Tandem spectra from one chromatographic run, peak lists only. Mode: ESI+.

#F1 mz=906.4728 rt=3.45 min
mz = np.array([213.1609,248.1219,256.1423,284.1372,385.1893,513.2424,531.2556,532.2577,694.3257,906.4772])
intensity = np.array([125,187,271,322,180,159,999,263,203,181])

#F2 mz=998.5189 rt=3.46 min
mz = np.array([247.1417,363.2022,558.2770,655.3290,656.3490,752.2112,752.3829,753.3890,754.3967,998.5313])
intensity = np.array([63,60,47,170,63,45,999,500,141,89])

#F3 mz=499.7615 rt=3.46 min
mz = np.array([102.0550,120.0807,132.1049,195.1136,197.1284,219.1490,229.1549,243.1342,395.1750,492.2428])
intensity = np.array([168,338,200,253,189,324,999,271,171,216])

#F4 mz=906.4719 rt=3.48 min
mz = np.array([213.1580,248.1244,256.1439,284.1387,385.1832,513.2436,531.2538,532.2501,694.3219,906.4771])
intensity = np.array([167,231,281,419,211,109,999,220,237,127])

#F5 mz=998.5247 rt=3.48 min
mz = np.array([229.1531,247.1436,558.2764,655.3253,656.3382,752.2394,752.3811,753.3890,754.3885,998.5146])
intensity = np.array([50,70,51,182,116,64,999,467,109,129])

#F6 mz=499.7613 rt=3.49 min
mz = np.array([120.0811,132.1013,136.0740,195.1120,219.1502,229.1199,229.1530,243.1329,395.1907,492.2379])
intensity = np.array([444,375,261,224,221,225,999,354,318,278])

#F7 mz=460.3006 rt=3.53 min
mz = np.array([129.1016,141.1020,169.0973,187.1441,195.1104,260.2016,266.1496,282.1807,351.2372,379.2325])
intensity = np.array([548,556,999,114,214,209,578,270,180,409])

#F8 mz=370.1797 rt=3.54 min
mz = np.array([120.0856,129.1075,136.0764,141.1035,184.0988,201.1229,202.1198,229.1149,312.1545,368.2024])
intensity = np.array([111,103,417,90,97,999,97,147,133,145])

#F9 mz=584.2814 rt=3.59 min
mz = np.array([136.0744,147.0770,207.1235,229.1554,235.1133,237.1228,238.1255,265.1148,285.1308,582.3149])
intensity = np.array([161,179,173,289,167,999,172,241,141,148])

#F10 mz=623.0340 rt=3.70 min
mz = np.array([393.9733,413.9776,415.9673,455.9874,475.9943,477.9908,540.0073,541.0109,558.0190,623.0330])
intensity = np.array([202,147,127,201,281,408,999,127,395,907])

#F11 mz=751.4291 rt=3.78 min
mz = np.array([229.1537,230.1587,240.1011,311.1463,311.1762,339.1663,340.1701,410.2023,411.2006,462.2659])
intensity = np.array([591,126,229,97,236,999,254,813,271,111])

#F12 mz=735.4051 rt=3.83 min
mz = np.array([120.0801,183.1504,185.0977,211.1447,215.1389,283.1451,311.1395,408.1884,415.2566,425.2828])
intensity = np.array([93,285,124,154,999,311,347,175,136,126])

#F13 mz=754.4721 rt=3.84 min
mz = np.array([155.0841,199.1720,227.1764,229.1528,243.1373,284.1214,415.2165,416.2124,528.3041,554.2419])
intensity = np.array([191,148,320,156,137,317,999,164,144,129])

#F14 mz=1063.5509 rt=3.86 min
mz = np.array([211.1447,215.1391,329.1452,425.2734,426.2782,476.2104,588.3354,639.2781,849.4222,1063.5494])
intensity = np.array([117,999,151,812,178,163,142,168,190,185])

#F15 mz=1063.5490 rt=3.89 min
mz = np.array([215.1395,216.1433,329.1464,425.2740,426.2770,540.2040,639.2772,849.4151,850.4099,1063.5472])
intensity = np.array([999,120,132,648,122,88,135,107,101,132])

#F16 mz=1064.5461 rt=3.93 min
mz = np.array([215.1388,216.1451,329.1462,425.2768,496.2744,514.2795,541.2000,612.2673,640.2475,1064.5372])
intensity = np.array([999,102,94,579,148,140,123,101,159,154])

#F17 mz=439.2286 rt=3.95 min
mz = np.array([101.0631,110.0700,185.1167,253.1258,310.1466,313.1093,353.2319,369.2444,419.2277,439.2317])
intensity = np.array([69,85,65,64,71,73,66,64,71,999])

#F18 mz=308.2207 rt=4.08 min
mz = np.array([107.0898,123.0661,136.0755,178.1193,179.1314,192.1397,262.2230,290.2107,291.2143,308.2188])
intensity = np.array([34,34,56,32,95,78,84,692,215,999])

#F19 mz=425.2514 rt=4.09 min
mz = np.array([133.1040,144.0925,145.1038,147.0803,151.1138,199.1015,225.0831,337.1765,423.2383,425.2499])
intensity = np.array([57,59,56,76,70,55,65,69,57,999])

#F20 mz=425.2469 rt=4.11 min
mz = np.array([120.0828,143.0777,166.0853,183.0960,197.1356,225.1139,237.1663,278.1444,423.2324,425.2489])
intensity = np.array([145,65,52,66,58,76,56,54,205,999])

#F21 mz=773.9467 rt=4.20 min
mz = np.array([337.2513,462.2652,463.2690,464.2657,480.2756,481.2806,482.2756,498.2865,499.2899,516.2979])
intensity = np.array([166,999,290,88,445,133,39,283,83,106])

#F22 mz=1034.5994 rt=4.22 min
mz = np.array([337.2513,462.2657,463.2690,464.2675,480.2761,481.2797,498.2870,499.2896,516.2969,1031.5956])
intensity = np.array([136,999,321,94,477,161,313,102,125,56])

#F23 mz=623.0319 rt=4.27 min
mz = np.array([393.9707,413.9768,415.9730,455.9872,475.9917,477.9885,540.0064,541.0113,558.0178,623.0325])
intensity = np.array([256,176,154,216,256,433,999,133,346,971])

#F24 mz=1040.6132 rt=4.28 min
mz = np.array([462.2672,480.2776,481.2793,498.2881,499.2927,516.2974,517.3024,538.2796,1031.5959,1032.6012])
intensity = np.array([719,678,200,763,208,999,282,374,588,350])

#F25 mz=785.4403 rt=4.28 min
mz = np.array([337.2485,462.2654,463.2698,480.2788,481.2773,498.2906,516.3003,520.2668,538.2794,539.2848])
intensity = np.array([230,999,336,407,151,294,174,183,773,340])

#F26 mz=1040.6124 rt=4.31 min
mz = np.array([462.2671,463.2696,480.2779,481.2783,498.2880,516.3010,517.3007,538.2804,1031.5980,1032.6090])
intensity = np.array([744,243,696,265,894,999,282,475,474,328])

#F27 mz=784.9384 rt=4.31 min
mz = np.array([337.2470,462.2663,463.2661,480.2769,481.2799,498.2892,516.2983,520.2701,538.2832,539.2909])
intensity = np.array([181,999,266,364,123,239,195,187,800,270])

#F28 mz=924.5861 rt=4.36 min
mz = np.array([337.2521,338.2538,462.2650,463.2684,464.2680,480.2760,481.2803,498.2863,499.2907,516.2997])
intensity = np.array([195,45,999,284,94,361,107,189,43,101])

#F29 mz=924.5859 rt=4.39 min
mz = np.array([337.2552,338.2425,462.2658,463.2684,464.2653,480.2740,481.2773,498.2914,516.2991,922.0095])
intensity = np.array([186,46,999,308,107,355,96,143,79,63])

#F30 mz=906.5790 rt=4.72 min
mz = np.array([208.0663,339.2688,405.2460,447.3131,464.2808,465.2837,466.2846,482.2942,500.3054,501.3029])
intensity = np.array([22,59,35,38,999,282,70,102,62,23])

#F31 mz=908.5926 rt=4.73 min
mz = np.array([339.2698,447.3110,464.1492,464.2810,465.2840,466.2825,482.2905,483.2959,500.3005,501.3027])
intensity = np.array([46,33,21,999,292,83,119,52,110,30])

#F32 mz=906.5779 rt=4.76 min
mz = np.array([126.0241,339.2686,464.2818,465.2859,466.2849,467.2820,482.2922,483.2989,500.3049,501.3009])
intensity = np.array([17,46,999,296,72,14,131,43,99,21])

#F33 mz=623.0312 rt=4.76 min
mz = np.array([393.9716,413.9767,415.9707,455.9869,475.9915,477.9880,540.0057,541.0096,558.0180,623.0330])
intensity = np.array([251,142,139,199,230,422,999,170,344,962])

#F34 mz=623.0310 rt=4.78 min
mz = np.array([393.9698,413.9738,415.9747,455.9845,475.9944,477.9863,540.0051,541.0099,558.0092,623.0320])
intensity = np.array([298,193,186,259,287,419,999,142,356,872])

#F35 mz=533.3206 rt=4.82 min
mz = np.array([145.0992,201.1649,213.1648,253.1977,363.3076,381.3132,382.3159,399.3263,400.3256,462.2589])
intensity = np.array([97,117,126,103,165,505,143,999,152,223])

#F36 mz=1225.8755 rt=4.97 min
mz = np.array([355.2621,356.2659,373.2720,374.2752,391.2832,799.5729,800.5771,817.5836,818.5870,819.5912])
intensity = np.array([432,112,999,260,82,88,46,304,165,47])

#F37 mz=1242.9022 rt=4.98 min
mz = np.array([355.2620,373.2729,374.2759,391.2826,426.3197,427.3224,817.5833,818.5880,819.5915,834.6104])
intensity = np.array([227,645,170,90,999,281,590,315,91,103])

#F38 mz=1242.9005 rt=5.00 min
mz = np.array([355.2622,373.2720,374.2748,391.2825,426.3195,427.3233,431.2767,817.5831,818.5869,834.6100])
intensity = np.array([235,683,177,109,999,282,99,530,280,87])

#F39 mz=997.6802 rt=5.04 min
mz = np.array([518.3284,519.3304,520.3234,536.3399,537.3415,554.3504,555.3546,572.3573,573.3605,589.3896])
intensity = np.array([999,384,116,810,246,380,134,334,115,92])

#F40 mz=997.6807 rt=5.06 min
mz = np.array([393.3165,518.3280,519.3310,536.3394,537.3428,538.3398,554.3486,555.3475,572.3636,573.3608])
intensity = np.array([115,739,298,999,340,111,361,135,345,111])

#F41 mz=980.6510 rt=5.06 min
mz = np.array([502.2963,504.3164,518.3301,519.3329,520.3130,521.3135,522.3148,536.3401,537.3376,538.3233])
intensity = np.array([248,167,999,334,313,144,116,589,187,148])

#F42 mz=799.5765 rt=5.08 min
mz = np.array([337.2527,355.2616,356.2641,357.2773,373.2722,374.2767,391.2496,409.2560,411.2510,413.2646])
intensity = np.array([65,999,292,39,346,80,42,36,34,53])

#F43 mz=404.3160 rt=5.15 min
mz = np.array([95.0620,159.1214,229.1435,277.2144,331.3087,332.3146,353.2504,358.3179,359.3247,360.3341])
intensity = np.array([56,58,82,56,999,178,63,619,129,217])

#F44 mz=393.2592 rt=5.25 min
mz = np.array([133.1032,145.1013,149.0226,182.1216,213.1675,319.3101,337.2537,346.3194,355.2572,393.2624])
intensity = np.array([92,91,96,94,88,255,97,178,118,999])

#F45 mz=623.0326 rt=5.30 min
mz = np.array([331.9558,351.9597,393.9693,455.9858,475.9947,477.9880,540.0067,541.0145,558.0175,623.0288])
intensity = np.array([148,131,286,210,219,376,999,133,355,864])

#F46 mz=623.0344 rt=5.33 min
mz = np.array([393.9673,413.9768,415.9767,455.9890,475.9974,477.9864,540.0069,541.0079,558.0182,623.0335])
intensity = np.array([232,167,162,199,296,423,954,138,321,999])

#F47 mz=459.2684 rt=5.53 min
mz = np.array([130.0864,137.0486,152.0658,164.0943,169.0998,205.1257,289.1828,357.2740,457.2709,459.2685])
intensity = np.array([190,117,82,102,110,87,93,85,102,999])

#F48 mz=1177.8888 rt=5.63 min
mz = np.array([339.2678,357.2764,358.2806,359.2854,375.2883,376.2900,393.2594,767.5809,785.5939,786.5991])
intensity = np.array([54,999,257,41,187,58,21,24,83,53])

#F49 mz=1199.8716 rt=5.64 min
mz = np.array([413.2605,415.1828,415.2776,416.2858,417.2426,417.2848,433.2925,434.2961,807.5779,808.5836])
intensity = np.array([33,32,999,290,51,71,245,74,139,76])

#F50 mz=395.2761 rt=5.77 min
mz = np.array([107.0861,278.2309,296.2562,338.3022,339.3065,353.1811,393.2122,393.2590,393.3315,395.2732])
intensity = np.array([48,62,110,142,47,53,84,403,51,999])

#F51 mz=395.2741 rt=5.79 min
mz = np.array([129.0719,211.1363,296.2606,338.2406,338.2986,339.3078,352.2890,393.2607,393.3450,395.2746])
intensity = np.array([40,28,95,36,91,26,37,109,41,999])

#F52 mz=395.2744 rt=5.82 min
mz = np.array([183.1137,227.1353,253.1603,296.2514,333.3039,338.2852,375.3315,393.2600,393.3425,395.2746])
intensity = np.array([52,46,50,44,59,50,62,124,172,999])

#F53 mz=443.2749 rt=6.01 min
mz = np.array([112.0869,119.0847,158.0632,187.1497,267.2820,268.2919,293.1386,298.2681,397.2998,443.2737])
intensity = np.array([70,65,96,61,59,74,63,72,59,999])

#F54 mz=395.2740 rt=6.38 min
mz = np.array([100.0785,117.0730,133.0987,184.0754,213.1636,289.1189,336.3284,352.2951,393.3685,395.2742])
intensity = np.array([45,49,57,47,67,44,50,68,142,999])

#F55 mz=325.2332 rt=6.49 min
mz = np.array([107.0878,109.1029,147.1158,149.0175,167.0267,186.2205,235.2119,303.1866,304.1923,325.2373])
intensity = np.array([572,354,567,459,481,999,360,529,470,996])

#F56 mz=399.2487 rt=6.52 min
mz = np.array([105.0738,131.0873,133.0998,173.1266,175.1530,200.1480,268.2983,310.0956,341.1891,399.2493])
intensity = np.array([27,18,18,17,18,18,20,19,17,999])

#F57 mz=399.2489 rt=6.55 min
mz = np.array([109.0692,132.0377,135.1169,159.1082,193.1612,327.1969,337.1836,341.1865,359.2249,399.2474])
intensity = np.array([30,35,29,24,36,24,26,28,31,999])

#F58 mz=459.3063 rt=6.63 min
mz = np.array([301.2092,309.1653,311.1884,329.2002,330.2053,401.2614,417.2547,418.2662,457.3146,459.3057])
intensity = np.array([25,24,103,44,22,23,124,31,52,999])

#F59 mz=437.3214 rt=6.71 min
mz = np.array([109.1005,140.0676,237.1464,337.2359,395.2389,395.2729,396.2821,435.3048,435.3900,437.3216])
intensity = np.array([30,37,48,26,26,125,41,46,59,999])

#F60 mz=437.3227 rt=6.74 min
mz = np.array([109.1026,119.0833,140.0730,161.1322,201.1624,237.1485,249.1887,395.2751,435.3871,437.3235])
intensity = np.array([48,46,36,39,36,46,38,162,58,999])

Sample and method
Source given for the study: animalia
MS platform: maXis
Preparation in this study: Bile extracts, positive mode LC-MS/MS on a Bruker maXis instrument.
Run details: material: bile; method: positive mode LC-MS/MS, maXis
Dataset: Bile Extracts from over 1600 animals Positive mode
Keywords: Bile Acids, Animals, Bile Salts
